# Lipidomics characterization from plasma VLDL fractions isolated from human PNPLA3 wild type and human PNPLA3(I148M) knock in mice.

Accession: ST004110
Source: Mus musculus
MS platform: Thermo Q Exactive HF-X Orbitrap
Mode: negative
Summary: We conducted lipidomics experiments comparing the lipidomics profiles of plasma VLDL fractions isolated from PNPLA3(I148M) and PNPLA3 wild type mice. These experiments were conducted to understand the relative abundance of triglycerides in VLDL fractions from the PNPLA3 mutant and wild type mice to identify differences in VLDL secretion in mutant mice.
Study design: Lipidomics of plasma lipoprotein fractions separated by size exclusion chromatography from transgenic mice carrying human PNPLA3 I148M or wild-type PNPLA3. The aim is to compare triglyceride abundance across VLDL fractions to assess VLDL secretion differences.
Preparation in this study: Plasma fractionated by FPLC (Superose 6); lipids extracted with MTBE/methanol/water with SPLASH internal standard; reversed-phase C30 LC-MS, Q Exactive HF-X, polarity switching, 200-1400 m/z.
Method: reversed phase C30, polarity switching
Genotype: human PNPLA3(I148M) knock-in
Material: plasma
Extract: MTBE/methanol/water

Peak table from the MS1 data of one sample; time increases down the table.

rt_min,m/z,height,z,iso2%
20.42,576.8814,5.5e4,-,-
20.43,203.0206,7.3e4,-,-
20.43,852.9644,6.9e4,-,-
20.43,314.1089,6.5e4,-,-
20.45,225.8969,9.2e4,-,-
20.46,425.4005,9.9e4,-,-
20.46,371.1689,6.3e4,-,-
20.48,514.8936,8.0e4,-,-
20.49,467.9479,8.1e4,-,-
20.49,484.9552,7.7e4,-,-
20.51,607.6047,8.9e4,-,-
20.51,384.0840,7.1e4,-,-
20.51,243.1027,6.8e4,-,-
20.51,624.8599,6.0e4,-,-
20.52,995.8806,1.0e5,-,-
20.52,695.6554,9.9e4,-,-
20.52,442.8947,8.8e4,-,-
20.52,743.5954,8.8e4,-,-
20.52,455.4111,7.5e4,-,-
20.52,315.1424,7.4e4,-,-
20.52,258.1215,6.3e4,-,-
20.55,510.8824,7.0e4,-,-
20.56,301.5274,6.0e4,-,-
20.58,736.5858,8.1e4,-,-
20.59,719.5875,9.5e4,-,-
20.59,294.1794,8.4e4,-,-
20.61,568.8931,6.6e4,-,-
20.62,362.9416,9.6e4,-,-
20.62,317.9654,9.5e4,-,-
20.62,840.9459,8.9e4,-,-
20.62,539.5050,6.6e4,-,-
20.62,228.9790,6.3e4,-,-
20.65,313.0466,8.4e4,-,-
20.65,203.0205,7.2e4,-,-
20.65,550.9450,6.8e4,-,-
20.65,247.7949,6.7e4,-,-
20.67,367.9070,7.6e4,-,-
20.67,511.4739,6.6e4,-,-
20.67,341.1585,5.8e4,-,-
20.68,414.1248,8.3e4,-,-
20.70,411.3850,9.9e4,-,-
20.70,230.0413,9.8e4,-,-
20.70,538.5290,5.7e4,-,-
20.71,300.0815,1.1e5,-,-
20.71,286.1162,6.9e4,-,-
20.71,346.9970,5.9e4,-,-
20.73,758.9428,7.7e4,-,-
20.73,457.1669,7.5e4,-,-
20.73,521.9150,6.3e4,-,-
20.74,285.9674,8.5e4,-,-
20.74,344.0910,7.6e4,-,-
20.74,852.9648,7.1e4,-,-
20.74,296.9821,5.8e4,-,-
20.75,595.5682,1.2e5,-,-
20.75,482.9577,1.0e5,-,-
20.75,426.9513,6.9e4,-,-
20.77,341.1082,8.2e4,-,-
20.77,315.1035,7.2e4,-,-
20.77,245.9889,7.0e4,-,-
20.78,471.4043,6.7e4,-,-
20.78,511.4738,6.3e4,-,-
20.80,266.9102,1.1e5,-,-
20.80,219.0983,9.8e4,-,-
20.80,578.8699,6.9e4,-,-
20.80,514.9216,5.9e4,-,-
20.80,236.1056,5.7e4,-,-
20.81,656.8227,6.9e4,-,-
20.81,920.9514,6.7e4,-,-
20.81,500.9064,6.2e4,-,-
20.83,566.5600,8.4e4,-,-
20.83,282.0871,6.6e4,-,-
20.83,421.9423,6.1e4,-,-
20.84,367.9071,7.8e4,-,-
20.84,737.5823,6.0e4,-,-
20.87,439.8888,1.1e5,-,-
20.87,244.1066,8.0e4,-,-
20.87,840.9457,6.5e4,-,-
20.87,852.9647,6.3e4,-,-
20.89,224.8722,1.4e5,-,-
20.90,248.7295,1.1e5,-,-
20.90,249.1177,8.5e4,-,-
20.90,736.5859,8.5e4,-,-
20.90,212.9105,7.6e4,-,-
20.90,365.1347,7.0e4,-,-
20.92,743.5954,1.0e5,-,-
20.92,400.1083,6.5e4,-,-
20.92,427.1560,6.3e4,-,-
20.92,400.9101,5.0e4,-,-
20.93,203.0206,6.7e4,-,-
20.94,229.1080,8.3e4,-,-
20.94,249.2142,7.9e4,-,-
20.96,384.9487,1.6e5,-,-
20.96,538.9267,7.8e4,-,-
20.96,301.5268,7.3e4,-,-
20.97,314.1090,9.1e4,-,-
20.97,276.1037,9.1e4,-,-
20.97,719.5869,7.8e4,-,-
20.97,723.6877,7.8e4,-,-
20.97,362.9414,7.8e4,-,-
20.97,204.9700,6.3e4,-,-
20.97,649.6518,5.9e4,-,-
20.97,208.0493,5.7e4,-,-
20.99,758.9423,7.9e4,-,-
20.99,500.9067,6.8e4,-,-
20.99,854.9621,5.7e4,-,-
21.02,348.8701,1.1e5,-,-
21.02,358.0863,9.7e4,-,-
21.02,385.1345,5.4e4,-,-
21.03,266.9103,8.0e4,-,-
21.05,536.9293,9.4e4,-,-
21.05,539.5054,7.7e4,-,-
21.06,236.1057,8.6e4,-,-
21.06,840.9460,6.7e4,-,-
21.08,307.1093,8.4e4,-,-
21.08,763.6050,6.5e4,-,-
21.08,213.0990,6.3e4,-,-
21.09,245.9889,6.2e4,-,-
21.11,510.8819,6.7e4,-,-
21.11,427.1068,4.8e4,-,-
21.12,315.0820,9.2e4,-,-
21.12,567.5372,8.3e4,-,-
21.12,457.1671,6.9e4,-,-
21.13,219.0983,8.8e4,-,-
21.13,625.5769,8.6e4,-,-
21.13,341.1581,6.2e4,-,-
21.15,466.9445,1.1e5,-,-
21.15,278.1109,1.0e5,-,-
21.15,331.1128,8.4e4,-,-
21.15,490.8586,8.2e4,-,-
21.15,286.1160,8.1e4,-,-
21.15,375.1641,7.8e4,-,-
21.16,224.8723,1.6e5,-,-
21.16,250.1598,1.0e5,-,-
21.16,241.0946,9.6e4,-,-
21.16,204.9699,8.7e4,-,-
21.16,286.0269,7.5e4,-,-
21.16,243.1026,7.1e4,-,-
21.16,399.1503,6.9e4,-,-
21.16,529.4730,5.9e4,-,-
21.18,248.7295,1.8e5,-,-
21.18,482.9578,1.5e5,-,-
21.18,500.9065,1.5e5,-,-
21.18,329.1584,1.4e5,-,-
21.18,221.1543,1.4e5,-,-
21.18,248.8306,1.3e5,-,-
21.18,486.9521,1.1e5,-,-
21.18,456.8981,9.1e4,-,-
21.18,506.8729,9.0e4,-,-
21.18,586.8376,8.9e4,-,-
21.18,346.9970,8.8e4,-,-
21.18,365.1351,8.0e4,-,-
21.18,421.9430,7.9e4,-,-
21.18,460.8915,6.0e4,-,-
21.19,470.9390,1.8e5,-,-
21.19,287.0695,1.3e5,-,-
21.19,314.1089,1.3e5,-,-
21.19,467.9481,1.2e5,-,-
21.19,556.8715,1.2e5,-,-
21.19,250.9643,1.1e5,-,-
21.19,236.1055,9.9e4,-,-
21.19,426.9511,9.8e4,-,-
21.19,854.9614,9.8e4,-,-
21.19,212.9876,9.7e4,-,-
21.19,542.8555,9.0e4,-,-
21.19,253.0891,8.5e4,-,-
21.19,427.1563,8.4e4,-,-
21.19,679.6626,8.3e4,-,-
21.19,384.0834,7.2e4,-,-
21.21,262.0753,1.2e5,-,-
21.21,458.8947,1.1e5,-,-
21.21,294.1793,1.0e5,-,-
21.21,231.0486,1.0e5,-,-
21.21,262.1236,9.3e4,-,-
21.21,719.5872,6.7e4,-,-
21.22,668.6270,1.3e5,-,-
21.22,264.9343,9.5e4,-,-
21.22,426.9854,8.2e4,-,-
21.22,514.9216,8.0e4,-,-
21.22,474.9076,5.9e4,-,-
21.24,386.1298,1.0e5,-,-
21.24,344.0907,9.8e4,-,-
21.24,361.1485,7.3e4,-,-
21.25,649.6512,9.1e4,-,-
21.25,737.5823,6.9e4,-,-
21.27,594.9636,7.2e4,-,-
21.29,793.6298,8.7e4,-,-
21.29,315.1424,6.8e4,-,-
21.31,304.1264,8.2e4,-,-
21.32,267.0105,7.1e4,-,-
21.32,228.9807,4.8e4,-,-
21.34,202.9179,1.0e5,-,-
21.34,257.1255,8.7e4,-,-
21.34,253.0890,7.9e4,-,-
21.34,385.1345,6.4e4,-,-
21.35,225.8969,9.4e4,-,-
21.35,372.1268,8.5e4,-,-
21.37,249.0230,1.1e5,-,-
21.37,567.5369,8.6e4,-,-
21.37,458.8947,7.8e4,-,-
21.37,331.1129,7.7e4,-,-
